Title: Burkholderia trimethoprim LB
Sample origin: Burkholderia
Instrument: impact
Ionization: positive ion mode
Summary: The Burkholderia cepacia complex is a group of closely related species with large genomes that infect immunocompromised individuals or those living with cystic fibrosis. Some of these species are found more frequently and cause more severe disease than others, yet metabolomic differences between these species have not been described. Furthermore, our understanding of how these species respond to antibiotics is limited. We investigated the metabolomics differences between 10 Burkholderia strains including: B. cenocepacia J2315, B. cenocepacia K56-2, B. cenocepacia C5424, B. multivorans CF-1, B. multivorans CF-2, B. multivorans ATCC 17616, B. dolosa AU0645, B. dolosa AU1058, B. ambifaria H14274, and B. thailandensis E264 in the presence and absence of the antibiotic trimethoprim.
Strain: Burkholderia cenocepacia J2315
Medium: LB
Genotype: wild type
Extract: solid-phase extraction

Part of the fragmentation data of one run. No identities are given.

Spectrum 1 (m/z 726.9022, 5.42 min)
70.0676=0.30;
86.0996=0.15;
183.1549=0.16;
211.1519=0.21;
217.1406=0.16;
229.1633=0.14;
244.1741=0.26;
245.1223=1.00;
251.1593=0.15;
263.1486=0.32;
264.1533=0.20;
337.2364=0.21;
365.2315=0.28;
482.3148=0.67;
483.3176=0.17;
530.3166=0.36;
627.8546=0.21;
724.4470=0.50

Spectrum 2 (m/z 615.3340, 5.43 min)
70.0674=0.71;
116.0749=0.18;
136.0807=0.98;
155.0870=0.21;
183.1555=0.33;
217.1413=0.75;
235.1526=0.67;
244.1385=0.18;
245.1370=0.38;
252.1431=0.20;
262.1487=0.39;
263.1495=0.64;
337.2360=0.54;
359.2054=1.00;
360.2083=0.23;
365.2319=0.41;
484.2841=0.64;
484.7852=0.31

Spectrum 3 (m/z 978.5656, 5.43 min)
70.0673=0.04;
226.1266=0.18;
229.1628=0.19;
326.2189=1.00;
327.2225=0.16;
340.1737=0.41;
341.1765=0.07;
357.2008=0.07;
425.2663=0.12;
453.2617=0.32;
454.2650=0.06;
470.2785=0.10;
522.2854=0.05;
523.2755=0.04;
540.2963=0.06;
635.3741=0.04;
653.3852=0.08;
976.5470=0.12

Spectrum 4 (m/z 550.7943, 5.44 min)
70.0675=0.28;
133.0654=0.04;
136.0806=0.17;
155.0869=0.12;
183.1558=0.15;
211.1518=0.06;
213.0945=0.09;
217.1412=0.11;
229.1635=0.07;
230.1216=1.00;
231.1251=0.11;
235.1529=0.11;
245.1373=0.08;
252.1432=0.08;
263.1485=0.12;
337.2360=0.13;
365.2313=0.07;
419.7415=0.08

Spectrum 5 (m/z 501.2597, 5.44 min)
70.0674=0.33;
86.0993=0.04;
120.0850=0.05;
133.0657=0.06;
136.0805=0.06;
155.0871=0.11;
183.1554=0.09;
213.0947=0.09;
217.1404=0.04;
230.1215=1.00;
231.1247=0.10;
233.1366=0.05;
240.1795=0.02;
245.1368=0.03;
252.1430=0.04;
261.1330=0.05;
301.2010=0.02;
337.2357=0.04

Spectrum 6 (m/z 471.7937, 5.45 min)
70.0674=0.33;
86.0994=0.30;
110.0748=0.32;
116.0744=1.00;
117.0780=0.05;
155.0890=0.04;
169.1401=0.08;
178.1392=0.07;
183.1554=0.07;
211.1518=0.04;
214.1625=0.05;
223.1626=0.08;
229.1627=0.09;
251.1596=0.07;
334.1992=0.06;
363.2275=0.04;
400.2771=0.05;
414.2754=0.08

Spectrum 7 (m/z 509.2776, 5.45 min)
70.0675=0.49;
72.0832=0.15;
86.0992=0.13;
120.0850=0.20;
129.1066=0.15;
167.0873=0.11;
171.1552=0.22;
185.0984=0.10;
199.1511=0.19;
217.1413=0.23;
226.1638=0.16;
233.1042=0.11;
245.1224=1.00;
251.1595=0.11;
261.0994=0.09;
342.1933=0.13;
379.2465=0.24;
414.2325=0.26

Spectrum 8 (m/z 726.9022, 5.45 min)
70.0676=0.31;
86.0992=0.14;
183.1556=0.18;
211.1513=0.28;
217.1415=0.24;
229.1632=0.20;
244.1377=0.15;
244.1735=0.19;
245.1223=1.00;
246.1267=0.14;
263.1490=0.27;
328.2343=0.27;
337.2352=0.28;
365.2310=0.35;
482.3146=0.82;
483.3176=0.27;
530.3158=0.53;
724.4474=0.34

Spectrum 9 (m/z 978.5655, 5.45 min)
70.0675=0.05;
226.1267=0.18;
229.1626=0.19;
326.2189=1.00;
327.2215=0.17;
337.2351=0.05;
340.1738=0.41;
341.1774=0.07;
357.2014=0.07;
365.2310=0.06;
425.2659=0.12;
453.2622=0.33;
454.2640=0.08;
470.2777=0.14;
522.2851=0.05;
540.2968=0.06;
653.3843=0.08;
976.5461=0.18

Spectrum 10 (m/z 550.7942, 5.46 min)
70.0676=0.27;
133.0654=0.05;
136.0806=0.17;
155.0870=0.13;
183.1561=0.16;
211.1518=0.06;
213.0951=0.09;
217.1418=0.10;
229.1635=0.10;
230.1219=1.00;
231.1249=0.11;
235.1523=0.12;
245.1377=0.09;
252.1439=0.08;
263.1488=0.11;
337.2359=0.15;
365.2319=0.06;
419.7412=0.08

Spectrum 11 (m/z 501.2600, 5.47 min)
70.0674=0.36;
86.0991=0.04;
120.0852=0.07;
133.0651=0.06;
136.0804=0.07;
155.0866=0.12;
183.1559=0.10;
213.0947=0.11;
217.1407=0.06;
230.1216=1.00;
231.1244=0.11;
233.1370=0.06;
240.1784=0.03;
245.1369=0.07;
252.1429=0.04;
261.1327=0.05;
301.2020=0.03;
337.2347=0.05

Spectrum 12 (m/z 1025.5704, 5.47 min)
245.1221=0.21;
342.1930=0.30;
355.1738=0.13;
427.2851=0.10;
455.2810=0.43;
456.2841=0.11;
472.3081=0.15;
486.2883=0.13;
555.3492=0.13;
583.3439=1.00;
584.3469=0.33;
653.4254=0.10;
682.4157=0.13;
781.4868=0.25;
782.4897=0.11;
827.4577=0.96;
828.4604=0.44;
829.4644=0.11

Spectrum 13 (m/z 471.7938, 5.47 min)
70.0674=0.32;
86.0993=0.32;
110.0750=0.28;
116.0744=1.00;
117.0785=0.06;
155.0883=0.06;
169.1399=0.07;
178.1400=0.05;
183.1563=0.06;
211.1509=0.04;
223.1632=0.08;
229.1632=0.05;
251.1586=0.08;
334.1991=0.06;
363.2274=0.04;
386.7547=0.04;
400.2750=0.05;
414.2741=0.08

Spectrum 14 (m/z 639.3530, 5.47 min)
70.0676=0.15;
132.0851=0.63;
133.0890=0.05;
167.0871=0.10;
183.1555=0.06;
201.1454=1.00;
202.1483=0.13;
211.1506=0.05;
229.1414=0.51;
230.1450=0.08;
257.1373=0.45;
258.1407=0.08;
298.1871=0.05;
395.2433=0.07;
411.2184=0.05;
539.3074=0.08;
539.8094=0.06;
637.4489=0.05

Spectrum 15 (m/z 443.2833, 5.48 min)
70.0675=0.37;
72.0834=0.10;
86.0996=0.12;
110.0751=0.31;
116.0744=1.00;
117.0781=0.05;
164.1249=0.06;
183.1550=0.05;
211.1517=0.05;
223.1638=0.08;
229.1623=0.07;
251.1590=0.08;
263.0119=0.05;
279.1545=0.04;
348.2143=0.08;
371.7646=0.05;
385.7620=0.07;
386.2640=0.04

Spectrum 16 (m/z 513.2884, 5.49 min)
70.0674=0.22;
72.0831=0.10;
84.0473=0.06;
120.0848=0.12;
126.0592=0.04;
171.1550=0.21;
195.1194=0.05;
199.1507=0.20;
217.1411=0.09;
245.1217=1.00;
246.1250=0.12;
342.1933=0.14;
358.2255=0.04;
414.2321=0.30;
414.7342=0.14;
415.2355=0.04;
427.2855=0.05;
455.2812=0.09

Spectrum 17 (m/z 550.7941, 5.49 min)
70.0672=0.28;
133.0652=0.06;
136.0801=0.17;
155.0865=0.12;
183.1555=0.14;
211.1511=0.07;
213.0939=0.09;
217.1407=0.10;
229.1625=0.10;
230.1211=1.00;
231.1242=0.11;
235.1518=0.12;
245.1366=0.09;
252.1432=0.07;
263.1478=0.12;
337.2350=0.15;
365.2309=0.06;
419.7405=0.08

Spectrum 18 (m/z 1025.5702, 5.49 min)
245.1220=0.19;
342.1926=0.31;
355.1734=0.12;
427.2842=0.09;
455.2808=0.41;
456.2841=0.10;
472.3079=0.14;
486.2873=0.13;
555.3486=0.13;
583.3437=1.00;
584.3465=0.31;
653.4240=0.09;
682.4150=0.12;
781.4869=0.22;
782.4903=0.09;
827.4573=0.86;
828.4601=0.39;
829.4632=0.09

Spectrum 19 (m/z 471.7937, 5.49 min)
70.0672=0.32;
86.0994=0.27;
110.0748=0.30;
116.0745=1.00;
117.0776=0.06;
155.0880=0.05;
169.1399=0.06;
171.1181=0.05;
178.1396=0.06;
183.1546=0.08;
223.1625=0.09;
229.1612=0.05;
251.1588=0.06;
334.1973=0.05;
386.7526=0.04;
400.2754=0.05;
414.2738=0.08;
414.7743=0.04

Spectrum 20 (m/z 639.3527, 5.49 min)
70.0671=0.17;
84.0836=0.06;
86.0993=0.06;
110.0747=0.07;
132.0850=0.60;
167.0874=0.13;
183.1552=0.08;
201.1452=1.00;
202.1488=0.12;
229.1411=0.52;
230.1446=0.07;
257.1371=0.48;
258.1404=0.06;
298.1860=0.05;
376.2358=0.05;
395.2423=0.09;
539.3080=0.15;
539.8099=0.10

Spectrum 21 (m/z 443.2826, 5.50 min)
70.0674=0.29;
72.0827=0.08;
86.0994=0.14;
110.0748=0.33;
116.0744=1.00;
117.0786=0.07;
164.1236=0.05;
183.1560=0.05;
211.1502=0.06;
223.1624=0.07;
229.1631=0.08;
251.1585=0.07;
263.0117=0.05;
279.1539=0.05;
348.2149=0.07;
371.7642=0.05;
385.7645=0.06;
393.7599=0.04

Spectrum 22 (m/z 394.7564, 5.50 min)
70.0673=0.67;
86.0989=0.12;
110.0748=0.34;
116.0745=0.08;
166.0665=0.26;
183.1547=0.07;
209.1465=0.11;
220.1152=0.16;
223.1620=0.05;
229.1624=1.00;
230.1656=0.15;
233.1470=0.06;
237.1425=0.48;
251.1582=0.06;
261.1425=0.08;
329.2181=0.09;
350.2308=0.22;
376.2111=0.07

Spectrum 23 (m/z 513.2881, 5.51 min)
70.0673=0.20;
72.0830=0.11;
84.0472=0.05;
120.0846=0.13;
171.1547=0.21;
195.1190=0.06;
199.1504=0.19;
217.1409=0.10;
245.1213=1.00;
246.1248=0.12;
342.1924=0.15;
358.2244=0.04;
414.2317=0.31;
414.7332=0.15;
415.2349=0.04;
427.2848=0.05;
455.2801=0.08;
472.3084=0.04

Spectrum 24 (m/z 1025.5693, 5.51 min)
245.1214=0.18;
342.1922=0.28;
355.1726=0.10;
427.2843=0.09;
455.2799=0.40;
456.2831=0.11;
472.3070=0.13;
486.2867=0.12;
555.3478=0.12;
583.3426=1.00;
584.3454=0.33;
653.4229=0.09;
682.4144=0.12;
781.4854=0.23;
782.4884=0.10;
827.4560=0.87;
828.4590=0.38;
829.4619=0.09

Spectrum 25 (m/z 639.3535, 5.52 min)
70.0672=0.30;
86.0993=0.12;
110.0747=0.10;
132.0848=0.60;
167.0864=0.15;
183.1553=0.14;
201.1451=1.00;
202.1479=0.12;
211.1507=0.12;
213.1671=0.15;
215.1454=0.12;
217.1411=0.08;
229.1408=0.49;
229.1603=0.28;
257.1366=0.45;
376.2352=0.09;
539.3074=0.22;
539.8073=0.14

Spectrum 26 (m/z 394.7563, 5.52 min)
70.0674=0.66;
86.0990=0.14;
110.0748=0.32;
116.0740=0.08;
138.0705=0.06;
166.0667=0.28;
209.1472=0.09;
220.1153=0.12;
223.1625=0.06;
229.1622=1.00;
230.1656=0.14;
233.1463=0.06;
237.1423=0.40;
251.1588=0.05;
261.1439=0.09;
329.2174=0.08;
350.2304=0.22;
376.2110=0.07

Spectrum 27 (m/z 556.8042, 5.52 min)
70.0673=0.94;
106.0533=0.30;
171.1550=0.39;
185.0984=0.41;
199.1504=0.44;
215.1467=0.32;
217.1411=0.59;
226.1625=0.43;
227.1105=0.34;
229.1623=0.29;
233.1034=0.37;
245.1369=0.37;
261.0990=0.31;
332.1561=1.00;
360.2030=0.41;
427.7744=0.62;
428.2760=0.35;
457.7481=0.30

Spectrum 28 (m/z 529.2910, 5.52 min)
70.0675=0.44;
86.0992=0.23;
116.0741=0.25;
127.0907=0.33;
132.1063=0.14;
155.0866=0.43;
167.0867=0.15;
185.0977=0.17;
186.1299=0.35;
214.1251=0.22;
217.1408=0.15;
219.1417=0.22;
226.1631=0.21;
229.1622=1.00;
233.1035=0.18;
261.0992=0.12;
284.1344=0.31;
399.2623=0.19

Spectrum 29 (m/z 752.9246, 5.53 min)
70.0670=0.10;
215.1459=1.00;
216.1498=0.13;
226.1263=0.17;
230.1210=0.07;
296.2078=0.06;
316.1972=0.14;
340.1724=0.33;
341.1763=0.06;
360.2034=0.17;
425.2637=0.09;
453.2604=0.22;
454.2637=0.07;
545.3109=0.06;
638.3704=0.09;
653.3824=0.67;
654.3848=0.23;
655.3870=0.06

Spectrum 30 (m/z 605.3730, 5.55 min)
70.0672=0.80;
72.0829=0.21;
86.0993=0.66;
110.0750=0.35;
116.0743=1.00;
169.1388=0.91;
183.1550=0.33;
185.1703=0.76;
197.1353=0.36;
211.1512=0.35;
213.1664=0.47;
215.1456=0.19;
229.1623=0.50;
363.1886=0.41;
407.2176=0.27;
476.2769=0.28;
499.3113=0.58;
499.8111=0.32

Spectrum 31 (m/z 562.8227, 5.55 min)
70.0673=0.69;
72.0831=0.39;
118.0901=0.33;
120.0850=0.29;
171.1551=0.57;
199.1147=0.29;
199.1504=0.67;
217.1407=0.20;
227.1097=0.39;
245.1364=0.34;
342.1918=0.26;
344.1923=1.00;
345.1979=0.17;
346.1737=0.26;
455.2799=0.31;
463.7661=0.53;
464.2674=0.29;
464.7616=0.16

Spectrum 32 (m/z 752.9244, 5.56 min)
70.0673=0.12;
215.1459=1.00;
216.1490=0.11;
226.1265=0.17;
230.1207=0.06;
296.2060=0.06;
308.2066=0.06;
316.1976=0.16;
340.1727=0.33;
341.1765=0.05;
360.2038=0.19;
425.2637=0.09;
453.2606=0.23;
454.2629=0.06;
638.3697=0.09;
653.3820=0.65;
654.3849=0.21;
655.3878=0.05

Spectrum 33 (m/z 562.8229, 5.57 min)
70.0671=0.56;
72.0829=0.45;
84.0469=0.16;
118.0899=0.40;
120.0848=0.29;
171.1550=0.55;
199.1145=0.36;
199.1508=0.54;
217.1405=0.20;
227.1100=0.41;
245.1375=0.26;
342.1920=0.33;
344.1927=1.00;
345.1951=0.18;
455.2784=0.23;
463.7667=0.47;
464.2687=0.23;
464.7605=0.16

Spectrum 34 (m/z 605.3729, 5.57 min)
70.0673=0.79;
72.0831=0.22;
86.0992=0.65;
110.0748=0.38;
116.0742=1.00;
169.1391=0.91;
183.1554=0.32;
185.1705=0.54;
197.1355=0.29;
211.1516=0.34;
213.1662=0.49;
215.1459=0.29;
229.1614=0.47;
363.1897=0.30;
407.2162=0.37;
476.2763=0.27;
499.3081=0.50;
499.8120=0.34

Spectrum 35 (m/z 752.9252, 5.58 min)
70.0673=0.11;
215.1459=1.00;
216.1490=0.11;
226.1260=0.16;
230.1206=0.06;
296.2063=0.07;
308.2071=0.05;
316.1970=0.13;
340.1724=0.34;
341.1754=0.05;
360.2033=0.18;
425.2645=0.08;
453.2599=0.23;
537.3189=0.05;
545.3093=0.06;
638.3704=0.09;
653.3817=0.61;
654.3847=0.20

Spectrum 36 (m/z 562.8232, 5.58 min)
70.0671=0.47;
72.0831=0.36;
118.0898=0.32;
120.0848=0.22;
171.1546=0.54;
199.1133=0.34;
199.1499=0.53;
217.1399=0.21;
227.1102=0.36;
245.1353=0.27;
342.1927=0.27;
344.1922=1.00;
345.1947=0.16;
346.1718=0.21;
455.2780=0.26;
463.7662=0.42;
464.2682=0.22;
472.3065=0.16

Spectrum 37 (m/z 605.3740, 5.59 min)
70.0673=0.81;
72.0830=0.31;
86.0988=0.57;
110.0749=0.47;
116.0742=0.79;
169.1394=1.00;
183.1553=0.39;
185.1701=0.81;
197.1348=0.37;
211.1527=0.33;
213.1661=0.50;
215.1468=0.28;
229.1615=0.42;
363.1897=0.43;
407.2165=0.31;
476.2768=0.29;
499.3108=0.62;
499.8106=0.39

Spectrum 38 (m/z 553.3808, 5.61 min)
70.0671=0.88;
71.0701=0.07;
86.0989=0.23;
116.0739=0.20;
136.0797=0.29;
155.0859=0.20;
183.1545=0.46;
184.1582=0.09;
211.1503=0.26;
213.0933=0.10;
217.1398=0.12;
229.1613=0.67;
230.1203=1.00;
230.1648=0.07;
231.1236=0.24;
235.1514=0.12;
245.1357=0.08;
263.1468=0.09

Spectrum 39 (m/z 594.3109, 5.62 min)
70.0673=0.57;
116.0736=0.20;
136.0798=0.37;
155.0864=0.17;
183.1548=0.24;
186.1285=0.30;
212.1092=0.29;
214.1253=0.19;
217.1404=0.23;
235.1503=0.25;
245.1341=0.20;
252.1413=0.16;
263.1476=0.24;
300.1273=0.19;
317.1552=1.00;
318.1585=0.17;
337.2333=0.41;
365.2301=0.19

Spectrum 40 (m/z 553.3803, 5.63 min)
70.0670=0.81;
71.0702=0.07;
86.0990=0.17;
116.0738=0.15;
136.0798=0.28;
155.0862=0.22;
183.1545=0.47;
184.1578=0.07;
211.1506=0.24;
213.0933=0.09;
217.1400=0.13;
229.1613=0.62;
230.1201=1.00;
230.1649=0.07;
231.1231=0.28;
235.1511=0.12;
245.1359=0.09;
263.1464=0.08

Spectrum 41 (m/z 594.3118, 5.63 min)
70.0671=0.55;
116.0741=0.18;
136.0792=0.39;
155.0858=0.26;
183.1541=0.23;
186.1295=0.30;
212.1091=0.33;
214.1251=0.22;
215.1454=0.16;
217.1398=0.19;
220.0989=0.19;
235.1509=0.19;
245.1351=0.23;
263.1465=0.22;
300.1269=0.19;
317.1552=1.00;
337.2324=0.37;
365.2290=0.18

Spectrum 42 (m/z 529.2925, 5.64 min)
70.0668=0.40;
116.0737=0.10;
120.0843=0.11;
127.0898=0.22;
129.1061=0.11;
155.0862=0.35;
167.0861=0.12;
183.1539=0.08;
185.0977=0.14;
217.1406=0.12;
226.1621=0.32;
229.1615=1.00;
230.1640=0.09;
233.1018=0.12;
245.1367=0.08;
261.0994=0.10;
325.2343=0.10;
399.2606=0.17

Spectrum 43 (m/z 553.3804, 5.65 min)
70.0670=0.83;
71.0703=0.07;
86.0988=0.15;
116.0737=0.07;
136.0795=0.26;
155.0860=0.23;
183.1545=0.47;
184.1576=0.08;
211.1503=0.25;
213.0929=0.08;
217.1397=0.13;
229.1612=0.60;
230.1201=1.00;
231.1231=0.25;
235.1506=0.12;
245.1353=0.08;
263.1466=0.09;
324.2377=0.07

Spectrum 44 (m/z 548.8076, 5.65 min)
70.0670=0.26;
133.0644=0.05;
136.0796=0.16;
155.0859=0.11;
183.1546=0.14;
213.0929=0.08;
217.1401=0.10;
229.1614=0.07;
230.1201=1.00;
231.1232=0.06;
235.1513=0.12;
245.1357=0.09;
252.1417=0.08;
263.1468=0.13;
337.2335=0.16;
365.2294=0.08;
419.7385=0.12;
507.2748=0.05

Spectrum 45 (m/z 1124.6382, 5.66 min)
199.1497=0.08;
342.1917=0.26;
344.1919=0.29;
454.2424=0.12;
455.2790=0.29;
456.2815=0.08;
472.2540=0.12;
472.3056=0.11;
555.3452=0.09;
583.3405=0.80;
584.3431=0.27;
653.4225=0.10;
682.4120=0.08;
781.4824=0.42;
782.4863=0.16;
926.5237=1.00;
927.5277=0.50;
928.5184=0.17

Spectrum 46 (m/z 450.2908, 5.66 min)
70.0668=0.29;
86.0988=0.26;
110.0744=0.29;
116.0738=1.00;
117.0777=0.04;
120.0840=0.07;
171.1549=0.07;
178.1388=0.05;
183.1541=0.09;
211.1504=0.08;
217.1409=0.05;
223.1629=0.07;
229.1611=0.06;
251.1585=0.06;
279.1526=0.07;
348.2138=0.07;
392.2392=0.05;
392.7692=0.05

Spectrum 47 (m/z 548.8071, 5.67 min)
70.0669=0.25;
133.0644=0.04;
136.0794=0.16;
155.0859=0.11;
183.1544=0.13;
213.0929=0.08;
217.1397=0.10;
229.1612=0.06;
230.1199=1.00;
231.1227=0.05;
235.1507=0.12;
245.1351=0.09;
252.1416=0.08;
263.1467=0.13;
337.2329=0.16;
365.2288=0.07;
419.7383=0.11;
507.2747=0.05

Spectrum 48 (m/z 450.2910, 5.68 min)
70.0671=0.32;
72.0830=0.05;
86.0988=0.26;
110.0742=0.28;
116.0739=1.00;
117.0775=0.06;
120.0845=0.05;
171.1540=0.07;
178.1391=0.05;
183.1535=0.11;
199.1500=0.07;
211.1499=0.09;
223.1613=0.11;
229.1627=0.05;
251.1570=0.08;
279.1528=0.07;
348.2125=0.09;
393.7605=0.05

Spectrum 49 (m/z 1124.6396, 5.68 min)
296.2052=0.09;
342.1916=0.38;
344.1919=0.45;
454.2427=0.15;
455.2786=0.44;
456.2833=0.12;
472.2542=0.22;
472.3055=0.14;
555.3480=0.09;
583.3412=0.98;
584.3445=0.29;
653.4219=0.10;
682.4120=0.11;
781.4827=0.41;
782.4857=0.19;
926.5244=1.00;
927.5281=0.47;
928.5286=0.13

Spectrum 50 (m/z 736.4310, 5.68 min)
70.0672=0.13;
116.0739=0.09;
213.1294=1.00;
214.1318=0.11;
217.1399=0.06;
230.1200=0.43;
231.1225=0.06;
233.1353=0.12;
235.1505=0.07;
245.1350=0.06;
247.1510=0.08;
261.1308=0.16;
337.2332=0.11;
365.2280=0.10;
376.1960=0.08;
550.8085=0.17;
551.3101=0.09;
594.3420=0.06

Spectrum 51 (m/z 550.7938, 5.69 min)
70.0669=0.26;
136.0794=0.15;
155.0858=0.12;
183.1543=0.17;
211.1499=0.09;
213.0928=0.08;
217.1396=0.10;
229.1610=0.16;
230.1196=1.00;
231.1228=0.11;
235.1505=0.11;
245.1350=0.09;
252.1413=0.08;
263.1461=0.12;
337.2327=0.16;
365.2283=0.07;
419.7373=0.12;
420.2388=0.06

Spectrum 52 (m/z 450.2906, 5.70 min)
70.0670=0.34;
72.0828=0.08;
86.0989=0.29;
110.0746=0.27;
116.0737=1.00;
120.0840=0.11;
171.1541=0.11;
178.1390=0.05;
183.1541=0.09;
199.1494=0.09;
211.1502=0.08;
217.1391=0.07;
223.1606=0.07;
245.1348=0.08;
251.1573=0.08;
279.1520=0.06;
348.2146=0.06;
392.7677=0.06

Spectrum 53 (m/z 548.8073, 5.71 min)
70.0668=0.25;
133.0644=0.04;
136.0792=0.15;
155.0857=0.12;
183.1541=0.13;
213.0928=0.09;
217.1393=0.10;
229.1609=0.04;
230.1195=1.00;
231.1226=0.06;
235.1504=0.12;
245.1349=0.09;
252.1408=0.08;
263.1463=0.12;
337.2324=0.16;
365.2282=0.07;
419.7377=0.12;
507.2744=0.05

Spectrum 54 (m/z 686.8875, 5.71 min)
70.0668=0.58;
86.0990=0.17;
110.0743=0.86;
116.0735=0.21;
171.1539=0.26;
183.1543=0.17;
199.1503=0.22;
211.1501=0.16;
217.1409=0.21;
229.1609=1.00;
230.1191=0.14;
244.1363=0.50;
245.1348=0.19;
253.1366=0.19;
440.2607=0.19;
587.8323=0.52;
588.3327=0.27;
685.3802=0.18

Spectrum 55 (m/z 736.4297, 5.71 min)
70.0667=0.14;
116.0737=0.07;
200.1446=0.05;
213.1289=1.00;
214.1325=0.11;
217.1399=0.07;
230.1197=0.48;
231.1225=0.05;
233.1346=0.07;
245.1353=0.06;
247.1516=0.05;
261.1307=0.09;
337.2325=0.12;
365.2280=0.09;
376.1967=0.06;
550.8063=0.18;
551.3084=0.13;
594.3425=0.06

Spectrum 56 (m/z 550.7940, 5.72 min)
70.0668=0.25;
136.0792=0.16;
155.0856=0.12;
183.1541=0.16;
211.1498=0.08;
213.0927=0.09;
217.1393=0.10;
229.1610=0.12;
230.1194=1.00;
231.1226=0.10;
235.1504=0.12;
245.1348=0.09;
252.1411=0.08;
263.1458=0.12;
337.2324=0.16;
365.2281=0.07;
419.7370=0.12;
507.2730=0.06

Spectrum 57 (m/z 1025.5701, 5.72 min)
199.1495=0.12;
245.1202=0.29;
342.1905=0.44;
355.1708=0.16;
427.2816=0.11;
455.2773=0.51;
456.2810=0.13;
472.3039=0.16;
486.2846=0.14;
555.3455=0.13;
583.3389=1.00;
584.3424=0.32;
682.4095=0.12;
781.4804=0.23;
782.4832=0.10;
827.4509=0.94;
828.4519=0.43;
829.4552=0.11

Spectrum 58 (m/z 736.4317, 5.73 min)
70.0669=0.14;
116.0737=0.06;
183.1540=0.05;
213.1290=1.00;
214.1324=0.13;
217.1389=0.07;
230.1197=0.55;
231.1233=0.08;
235.1506=0.06;
245.1345=0.10;
261.1302=0.07;
263.1456=0.07;
337.2317=0.11;
365.2280=0.11;
550.8057=0.22;
551.3080=0.14;
551.8091=0.06;
594.3427=0.06

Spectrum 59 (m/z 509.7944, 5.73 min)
70.0667=0.40;
72.0824=0.14;
86.0984=0.13;
101.0734=0.09;
110.0744=0.24;
116.0736=0.30;
120.0842=0.18;
157.1012=0.17;
171.1542=0.18;
199.1497=0.21;
205.1065=0.16;
217.1396=0.10;
233.1028=0.12;
244.1352=0.25;
245.1203=1.00;
342.1908=0.15;
414.2296=0.29;
455.2773=0.09

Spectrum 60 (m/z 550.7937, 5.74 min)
70.0668=0.23;
136.0791=0.15;
155.0855=0.12;
183.1540=0.14;
213.0926=0.08;
217.1391=0.09;
229.1607=0.07;
230.1193=1.00;
231.1223=0.11;
235.1501=0.11;
245.1349=0.09;
252.1410=0.08;
263.1456=0.12;
337.2321=0.16;
365.2279=0.07;
419.7374=0.12;
420.2386=0.06;
507.2729=0.06

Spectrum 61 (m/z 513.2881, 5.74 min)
70.0668=0.28;
72.0825=0.11;
84.0467=0.05;
86.0984=0.04;
101.0732=0.04;
120.0837=0.14;
171.1536=0.21;
195.1175=0.05;
199.1489=0.22;
217.1386=0.11;
227.1084=0.04;
245.1198=1.00;
246.1228=0.12;
342.1898=0.13;
414.2293=0.21;
414.7290=0.11;
427.2808=0.05;
455.2764=0.08

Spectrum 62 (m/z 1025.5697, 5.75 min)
199.1497=0.12;
245.1207=0.32;
342.1900=0.48;
355.1713=0.16;
455.2769=0.51;
456.2809=0.14;
472.3039=0.12;
486.2825=0.16;
555.3455=0.14;
583.3386=0.96;
584.3409=0.36;
653.4199=0.11;
682.4111=0.18;
781.4798=0.25;
782.4824=0.12;
827.4498=1.00;
828.4526=0.50;
829.4571=0.13

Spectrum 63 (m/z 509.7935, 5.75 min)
70.0665=0.50;
72.0827=0.16;
86.0980=0.12;
110.0736=0.20;
116.0734=0.43;
120.0835=0.16;
147.0793=0.15;
157.1012=0.19;
171.1536=0.17;
183.1537=0.11;
199.1487=0.14;
205.1061=0.20;
217.1386=0.11;
233.1021=0.16;
244.1351=0.44;
245.1205=1.00;
342.1889=0.18;
414.2278=0.26

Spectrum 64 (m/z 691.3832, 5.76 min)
70.0668=0.22;
86.0992=0.08;
147.0798=0.15;
183.1545=0.05;
185.0973=0.06;
211.1501=0.05;
215.1438=0.08;
217.1393=0.20;
223.1600=0.06;
226.1608=0.09;
227.1118=0.04;
229.1606=0.46;
230.1201=0.05;
233.1022=0.08;
244.1353=1.00;
245.1380=0.18;
437.2302=0.04;
689.4518=0.12

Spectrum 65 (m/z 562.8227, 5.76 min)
70.0668=0.39;
72.0824=0.29;
118.0890=0.31;
120.0837=0.15;
171.1535=0.41;
199.1126=0.25;
199.1490=0.41;
217.1395=0.14;
227.1082=0.31;
229.1236=0.13;
245.1342=0.20;
342.1898=0.25;
344.1901=1.00;
345.1931=0.16;
405.2229=0.17;
455.2764=0.21;
463.7644=0.47;
464.2652=0.25

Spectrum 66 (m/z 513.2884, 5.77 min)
70.0667=0.27;
72.0824=0.14;
84.0462=0.07;
86.0984=0.05;
120.0836=0.14;
171.1530=0.21;
195.1176=0.06;
199.1489=0.20;
217.1388=0.12;
227.1081=0.06;
245.1193=1.00;
246.1237=0.11;
342.1898=0.15;
344.1889=0.07;
414.2285=0.19;
414.7299=0.10;
427.2808=0.05;
455.2760=0.08

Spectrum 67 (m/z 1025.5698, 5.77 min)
70.0670=0.13;
199.1484=0.14;
245.1200=0.36;
342.1896=0.44;
355.1693=0.17;
427.2808=0.12;
455.2769=0.54;
456.2795=0.12;
472.3033=0.16;
486.2833=0.14;
555.3444=0.15;
583.3378=0.91;
584.3395=0.31;
682.4092=0.19;
781.4794=0.21;
827.4492=1.00;
828.4517=0.44;
829.4583=0.12

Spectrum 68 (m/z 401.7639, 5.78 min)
70.0667=0.96;
86.0984=0.36;
110.0736=0.69;
120.0832=0.12;
132.1051=0.20;
166.0651=0.33;
169.1369=0.11;
178.1389=0.09;
183.1534=0.14;
185.1693=0.16;
211.1484=0.12;
223.1604=0.41;
229.1599=1.00;
230.1638=0.10;
234.1288=0.13;
251.1559=0.73;
252.1611=0.10;
364.2447=0.20

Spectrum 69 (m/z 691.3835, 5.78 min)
70.0667=0.22;
110.0751=0.05;
147.0802=0.19;
183.1527=0.06;
185.0959=0.08;
211.1490=0.07;
215.1441=0.08;
217.1378=0.15;
223.1609=0.05;
226.1605=0.14;
227.1084=0.06;
229.1602=0.42;
233.1004=0.07;
244.1350=1.00;
245.1363=0.14;
251.1564=0.09;
440.2598=0.05;
689.4476=0.10

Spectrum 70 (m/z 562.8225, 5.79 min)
70.0667=0.38;
72.0826=0.28;
118.0891=0.29;
120.0836=0.14;
171.1532=0.40;
199.1127=0.25;
199.1487=0.43;
217.1390=0.12;
227.1081=0.31;
229.1236=0.13;
245.1338=0.22;
342.1893=0.25;
344.1899=1.00;
345.1932=0.17;
405.2223=0.17;
455.2751=0.23;
463.7635=0.54;
464.2652=0.25

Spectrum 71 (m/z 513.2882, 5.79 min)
70.0666=0.34;
72.0824=0.12;
84.0463=0.08;
86.0984=0.06;
101.0736=0.06;
120.0833=0.16;
171.1535=0.20;
195.1174=0.06;
199.1487=0.22;
217.1379=0.12;
227.1084=0.06;
245.1194=1.00;
246.1233=0.12;
342.1890=0.14;
344.1903=0.11;
414.2278=0.19;
414.7292=0.12;
455.2750=0.08

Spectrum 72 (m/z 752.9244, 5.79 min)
70.0669=0.14;
215.1441=1.00;
216.1476=0.11;
226.1239=0.17;
230.1193=0.10;
263.1461=0.05;
296.2038=0.07;
316.1942=0.12;
340.1711=0.23;
341.1724=0.06;
360.2010=0.20;
409.2547=0.05;
425.2602=0.07;
453.2563=0.16;
638.3650=0.08;
653.3773=0.57;
654.3791=0.18;
751.3874=0.06

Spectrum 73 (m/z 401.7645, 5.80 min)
70.0667=0.88;
86.0988=0.34;
110.0738=0.77;
116.0734=0.10;
132.1052=0.18;
138.0693=0.06;
166.0658=0.30;
178.1390=0.09;
183.1540=0.13;
185.1691=0.07;
211.1492=0.07;
223.1610=0.31;
229.1603=1.00;
230.1636=0.13;
234.1293=0.11;
235.1288=0.07;
251.1566=0.69;
364.2423=0.16

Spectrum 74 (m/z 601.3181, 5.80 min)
70.0666=0.66;
136.0789=0.42;
155.0846=0.22;
183.1536=0.28;
212.1077=0.23;
213.0921=0.12;
217.1384=0.45;
230.1189=1.00;
234.1140=0.13;
235.1499=0.19;
245.1344=0.30;
252.1404=0.19;
263.1455=0.18;
314.1430=0.13;
331.1692=0.59;
337.2310=0.39;
360.2014=0.15;
365.2269=0.21
